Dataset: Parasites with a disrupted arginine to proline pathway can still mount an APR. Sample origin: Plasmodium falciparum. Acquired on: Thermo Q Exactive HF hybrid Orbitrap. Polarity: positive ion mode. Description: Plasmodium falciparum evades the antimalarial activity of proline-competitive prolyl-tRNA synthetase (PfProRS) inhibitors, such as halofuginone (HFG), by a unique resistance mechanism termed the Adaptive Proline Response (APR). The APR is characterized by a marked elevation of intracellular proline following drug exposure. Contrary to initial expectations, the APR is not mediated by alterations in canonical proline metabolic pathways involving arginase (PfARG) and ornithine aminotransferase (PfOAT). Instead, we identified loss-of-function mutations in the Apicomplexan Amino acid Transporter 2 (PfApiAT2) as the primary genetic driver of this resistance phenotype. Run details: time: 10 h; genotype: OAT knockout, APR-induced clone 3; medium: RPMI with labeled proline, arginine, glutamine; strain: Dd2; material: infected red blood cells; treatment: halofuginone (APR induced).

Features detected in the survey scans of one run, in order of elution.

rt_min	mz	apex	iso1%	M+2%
11.28	158.027	2.0e6	-	-
11.28	141.000	7.7e5	-	-
11.29	129.102	1.0e6	-	-
11.29	141.000	7.2e5	-	-
11.30	129.102	1.2e6	-	-
11.31	159.969	1.3e6	-	-
11.31	146.980	9.0e5	-	-
11.31	187.225	1.4e6	-	-
11.32	74.096	2.0e6	-	-
11.32	144.982	1.8e6	-	-
11.32	102.128	7.6e5	-	-
11.32	167.013	7.4e5	-	-
11.32	125.986	1.7e6	-	-
11.32	130.159	8.0e5	-	-
11.32	184.986	5.7e5	-	-
11.32	118.065	5.7e5	-	-
11.33	100.076	2.8e6	-	-
11.33	187.225	1.5e6	-	-
11.33	129.102	1.4e6	6	-
11.33	216.085	1.4e6	-	-
11.34	100.076	3.1e6	-	-
11.34	84.960	6.3e5	-	-
11.34	118.065	5.8e5	-	-
11.34	144.982	1.5e6	-	-
11.34	197.173	4.1e5	-	-
11.35	182.985	2.7e6	-	-
11.35	100.076	3.0e6	-	-
11.35	158.027	2.1e6	-	-
11.36	199.189	6.0e5	6	-
11.36	124.087	5.5e5	-	-
11.36	100.076	2.8e6	-	-
11.36	118.086	1.4e6	-	-
11.36	129.139	1.3e6	-	-
11.36	129.102	1.1e6	-	-
11.36	102.128	6.9e5	-	-
11.36	146.980	6.7e5	-	-
11.36	184.986	4.1e5	-	-
11.36	112.112	3.8e5	-	-
11.36	84.960	6.5e5	-	-
11.37	146.980	5.1e5	-	-
11.38	158.027	2.2e6	-	-
11.38	141.000	7.4e5	-	-
11.39	130.159	8.3e5	-	-
11.40	187.225	1.6e6	-	-
11.40	129.139	1.1e6	-	-
11.40	124.087	5.5e5	-	-
11.40	182.985	3.4e6	-	-
11.40	144.982	1.8e6	-	-
11.40	146.980	7.7e5	-	-
11.40	102.128	7.4e5	-	-
11.40	184.986	5.9e5	-	-
11.40	84.960	5.8e5	-	-
11.40	74.096	2.0e6	-	-
11.41	100.076	2.7e6	-	-
11.41	172.133	8.0e5	-	-
11.41	118.086	1.4e6	-	-
11.41	84.960	6.4e5	-	-
11.41	197.173	4.4e5	7	-
11.42	141.000	7.1e5	-	-
11.42	158.027	2.1e6	-	-
11.43	182.985	3.6e6	3	-
11.43	97.969	5.0e5	-	-
11.44	124.087	5.8e5	-	-
11.44	118.086	1.4e6	-	-
11.44	141.000	6.6e5	-	-
11.45	125.986	1.6e6	-	-
11.45	167.013	7.0e5	-	-
11.46	144.982	1.2e6	-	-
11.46	184.985	5.6e5	-	-
11.47	118.086	1.4e6	-	-
11.47	100.076	2.9e6	-	-
11.47	187.225	1.6e6	-	-
11.47	129.139	1.1e6	-	-
11.47	130.159	8.2e5	-	-
11.48	196.170	3.1e6	-	-
11.48	125.986	1.6e6	-	-
11.48	118.065	5.5e5	-	-
11.49	167.013	8.1e5	-	-
11.49	124.087	5.6e5	-	-
11.49	184.985	5.3e5	-	-
11.50	144.982	9.0e5	-	-
11.50	102.128	7.1e5	-	-
11.50	100.076	3.1e6	-	-
11.50	74.096	1.8e6	-	-
11.50	118.086	1.4e6	-	-
11.50	147.168	1.4e6	-	-
11.50	206.055	8.9e5	-	-
11.50	197.173	4.0e5	-	-
11.51	124.087	5.4e5	-	-
11.52	158.027	1.7e6	-	-
11.53	129.139	9.8e5	-	-
11.53	141.000	7.4e5	-	-
11.53	84.960	6.4e5	-	-
11.53	184.985	5.0e5	-	-
11.53	146.980	3.9e5	-	-
11.53	216.085	1.3e6	-	-
11.53	118.065	6.0e5	-	-
11.54	118.086	1.4e6	-	-
11.54	130.159	8.0e5	-	-
11.54	195.088	4.0e5	-	-
